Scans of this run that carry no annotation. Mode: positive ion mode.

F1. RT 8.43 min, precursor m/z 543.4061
{"mzs": [543.4037, 541.4236, 540.3785, 540.8723, 541.3281, 337.1180, 223.0667, 251.0649, 217.1175, 441.3369, 335.2610], "intensities": [100, 13, 5, 4, 3, 3, 2, 2, 2, 1, 1]}

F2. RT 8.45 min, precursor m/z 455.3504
{"mzs": [455.3485, 453.3661, 437.3551, 149.1364, 452.3380, 159.1213, 438.3584, 95.0902, 119.0905, 123.1182, 135.1226, 187.1571], "intensities": [100, 6, 2, 2, 2, 2, 2, 2, 1, 1, 1, 1]}

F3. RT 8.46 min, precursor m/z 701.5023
{"mzs": [701.5030, 699.4865, 698.4289, 698.4869, 697.9199, 365.1416], "intensities": [100, 2, 1, 1, 1, 1]}

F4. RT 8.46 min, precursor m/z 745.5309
{"mzs": [745.5310, 743.5184, 742.5057, 431.3054, 337.1184, 742.0123, 429.2944, 309.3013, 742.9927, 744.0144, 365.1546, 742.9338, 743.9283, 675.4243], "intensities": [100, 5, 2, 1, 1, 1, 1, 1, 1, 1, 1, 1, 1, 1]}

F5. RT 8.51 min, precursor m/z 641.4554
{"mzs": [641.4565, 639.4544, 305.1671, 638.4486, 638.9311, 325.2074, 505.3617, 337.1155, 306.1760, 345.2099, 639.9467, 638.8815, 611.4333, 529.3861, 117.0921, 639.9090, 389.2667, 175.1413, 317.1811], "intensities": [100, 6, 3, 3, 2, 2, 1, 1, 1, 1, 1, 1, 1, 1, 1, 1, 1, 1, 1]}

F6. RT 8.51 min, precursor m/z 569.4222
{"mzs": [569.4210, 567.3888, 567.3311, 566.4387, 567.8843, 226.9556, 566.3748, 158.9713, 465.2629, 287.1561, 293.2188, 390.8586], "intensities": [100, 5, 2, 2, 2, 2, 1, 1, 1, 1, 1, 1]}

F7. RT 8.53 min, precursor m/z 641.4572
{"mzs": [641.4575, 639.4475, 305.1671, 638.4334, 117.0958, 638.9470, 325.2112, 175.1392, 638.3827, 306.1741, 337.1147, 211.1037, 233.1836], "intensities": [100, 3, 2, 2, 1, 1, 1, 1, 1, 1, 1, 1, 1]}

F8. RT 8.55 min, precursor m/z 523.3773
{"mzs": [523.3784, 521.3629, 211.1014, 313.2849, 209.0844, 267.1341, 309.2904, 520.3569, 314.2926, 521.2641], "intensities": [100, 59, 13, 11, 8, 5, 4, 4, 3, 3]}

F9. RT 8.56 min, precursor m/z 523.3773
{"mzs": [523.3781, 521.3622, 209.0861, 211.1010, 313.2860, 267.1248, 309.2957], "intensities": [100, 71, 11, 7, 5, 4, 3]}

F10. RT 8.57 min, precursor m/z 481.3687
{"mzs": [481.3662, 478.3536, 479.3641, 97.1027, 125.0995, 83.0859, 171.1060], "intensities": [100, 4, 4, 2, 2, 2, 2]}

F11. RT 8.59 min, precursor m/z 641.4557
{"mzs": [641.4565, 639.4474, 305.1691, 638.4330, 447.3040, 505.3530, 389.2655], "intensities": [100, 1, 1, 1, 1, 1, 1]}

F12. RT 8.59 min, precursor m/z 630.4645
{"mzs": [117.0953, 627.4496, 389.2648, 175.1393, 505.3487, 628.4666, 157.1089, 447.3036, 563.3949, 621.4399, 313.2109, 331.2243, 506.3554, 627.9330, 626.9313, 233.1816, 561.3748, 429.3022, 487.3466, 448.3084, 337.1180, 545.3737], "intensities": [100, 95, 75, 73, 65, 49, 49, 48, 48, 46, 36, 34, 32, 29, 27, 24, 22, 21, 21, 20, 19, 18]}

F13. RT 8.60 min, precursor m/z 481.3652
{"mzs": [481.3649, 441.3523, 125.1004, 479.3353, 189.1208, 97.1055, 107.0863], "intensities": [100, 13, 13, 11, 8, 6, 5]}

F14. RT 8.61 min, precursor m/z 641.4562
{"mzs": [641.4557, 639.4647, 447.3070, 305.1638, 117.0947, 638.4377, 621.4396, 175.1400], "intensities": [100, 1, 1, 1, 1, 1, 1, 1]}

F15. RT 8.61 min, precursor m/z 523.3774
{"mzs": [523.3770, 521.3612, 520.3812, 207.1151, 209.0889, 485.3763, 211.1036], "intensities": [100, 34, 2, 2, 2, 1, 1]}

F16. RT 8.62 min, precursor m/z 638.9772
{"mzs": [637.4324, 635.4408, 447.3108, 305.1667, 389.2602, 636.4365, 505.3532, 186.1309, 157.1316, 117.0947, 636.5052, 175.1428, 563.3951, 331.2213, 371.2592, 621.4514, 545.3731, 115.0800, 233.1869, 636.0799], "intensities": [100, 70, 56, 46, 45, 41, 40, 37, 35, 31, 30, 26, 25, 25, 25, 23, 21, 20, 19, 16]}

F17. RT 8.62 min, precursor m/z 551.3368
{"mzs": [551.3357, 549.3918, 449.2643, 495.2722, 451.2791, 477.2584, 549.3214, 548.3727, 217.1104, 211.1018, 450.2740, 421.1960, 548.4337, 496.2754, 338.1209, 422.1956, 377.2079, 378.2091, 384.2198, 478.2550, 452.2881, 339.3043], "intensities": [100, 28, 10, 9, 9, 8, 5, 4, 4, 3, 3, 3, 2, 2, 2, 2, 2, 2, 2, 2, 1, 1]}

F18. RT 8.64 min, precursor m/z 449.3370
{"mzs": [449.3373, 447.3149, 446.3287, 362.2708, 446.2559], "intensities": [100, 19, 9, 4, 4]}

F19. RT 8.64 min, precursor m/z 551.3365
{"mzs": [551.3372, 549.3928, 477.2579, 549.3190, 495.2670, 449.2656, 421.2000, 548.4144, 211.1003, 485.3752, 450.2666, 451.2783, 548.3806, 548.3506, 496.2715, 452.2852, 338.1209, 480.3611, 548.2924, 393.2097], "intensities": [100, 36, 9, 8, 7, 6, 6, 5, 5, 5, 4, 4, 4, 3, 3, 2, 2, 2, 2, 2]}

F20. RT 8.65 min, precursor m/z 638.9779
{"mzs": [637.4584, 635.4398, 305.1700, 636.4514, 115.0784, 389.2654, 117.0957, 637.3790, 563.3991, 447.3059, 339.2577, 157.1100, 331.2274, 621.4362, 637.3401, 505.3464, 571.3773, 619.4241, 175.1408], "intensities": [100, 61, 47, 41, 28, 23, 22, 21, 18, 17, 16, 15, 14, 14, 14, 13, 13, 12, 11]}

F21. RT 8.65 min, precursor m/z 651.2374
{"mzs": [337.1157, 338.1207, 648.4456, 649.4472, 648.9481], "intensities": [100, 24, 8, 7, 5]}

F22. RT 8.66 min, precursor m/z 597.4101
{"mzs": [597.4102, 594.3520, 261.1395, 595.4113, 595.3594, 594.4138, 538.2836, 594.9059, 539.2895, 337.1179, 574.4066, 574.9107, 595.9081, 485.3654, 425.3533, 593.9164, 133.0920, 595.6993], "intensities": [100, 57, 34, 31, 25, 16, 15, 11, 11, 7, 7, 7, 7, 7, 6, 6, 5, 5]}

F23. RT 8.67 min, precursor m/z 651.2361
{"mzs": [337.1159, 338.1178, 649.4598, 648.4411, 648.9496], "intensities": [100, 19, 6, 6, 5]}

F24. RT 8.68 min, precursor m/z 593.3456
{"mzs": [593.3485, 591.4243, 590.4245, 537.2840, 590.9189, 591.3399, 538.2904, 481.2189, 463.2046, 337.1133, 101.0621, 407.1458, 425.2278], "intensities": [100, 32, 22, 22, 16, 10, 7, 6, 5, 4, 4, 3, 3]}

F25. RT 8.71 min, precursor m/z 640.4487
{"mzs": [640.4465, 637.5121, 637.4243, 638.4304, 115.0797, 305.1659, 637.3803, 638.9347, 638.4747, 638.5260, 637.9324, 604.4212, 325.2090, 317.1788, 621.4436, 116.0801, 331.2191, 460.8195, 590.3953, 339.2626, 337.1200, 637.8823], "intensities": [100, 5, 4, 4, 3, 3, 2, 2, 2, 2, 2, 1, 1, 1, 1, 1, 1, 1, 1, 1, 1, 1]}

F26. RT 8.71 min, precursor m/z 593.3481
{"mzs": [593.3461, 590.4183, 591.4257, 537.2805, 590.9177, 591.3471, 538.2838, 337.1156, 101.0645, 549.3770, 481.2120, 589.9068, 195.1082, 463.2021, 333.1750, 590.8488], "intensities": [100, 35, 32, 31, 19, 11, 11, 8, 5, 4, 4, 3, 3, 3, 3, 3]}

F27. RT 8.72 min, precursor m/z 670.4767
{"mzs": [670.4770, 667.5311, 667.4667, 667.4070, 668.5363, 667.9096, 668.4717, 621.4384, 668.9359, 447.3023, 505.3528, 389.2697, 667.9761, 186.1295, 483.3685, 459.3356, 311.3017, 337.1192], "intensities": [100, 5, 4, 3, 2, 2, 2, 1, 1, 1, 1, 1, 1, 1, 1, 1, 1, 1]}

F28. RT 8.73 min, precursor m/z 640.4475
{"mzs": [640.4464, 637.4498, 638.4401, 637.5200, 317.1791, 638.5136, 637.9282, 638.3794, 638.9453, 305.1667, 325.2108, 590.4037, 604.4093, 337.1149, 554.3895], "intensities": [100, 7, 5, 4, 3, 3, 2, 2, 2, 2, 2, 1, 1, 1, 1]}

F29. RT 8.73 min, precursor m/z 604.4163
{"mzs": [604.4169, 601.4609, 601.4300, 602.4255, 365.1448, 601.9017, 101.0640, 601.3071, 261.1201, 428.2502, 366.1533, 337.1127], "intensities": [100, 21, 16, 15, 6, 6, 5, 4, 4, 4, 3, 3]}

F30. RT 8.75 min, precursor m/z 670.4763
{"mzs": [670.4765, 667.5341, 667.4032, 667.4807, 668.5318, 667.4489, 117.0935, 668.4216, 175.1386, 668.4723, 667.9476, 186.1326, 667.9120, 447.3024, 563.3896], "intensities": [100, 2, 2, 1, 1, 1, 1, 1, 1, 1, 1, 1, 1, 1, 1]}

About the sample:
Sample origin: Homo sapiens
Mass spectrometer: impact
Sample: method: C18 RP-UHPLC, positive mode, Bruker Maxis Impact; material: Stool
Project: SEED - Disease-associated microbial species, for disease diagnosis and preventionof Type I diabetes
Repository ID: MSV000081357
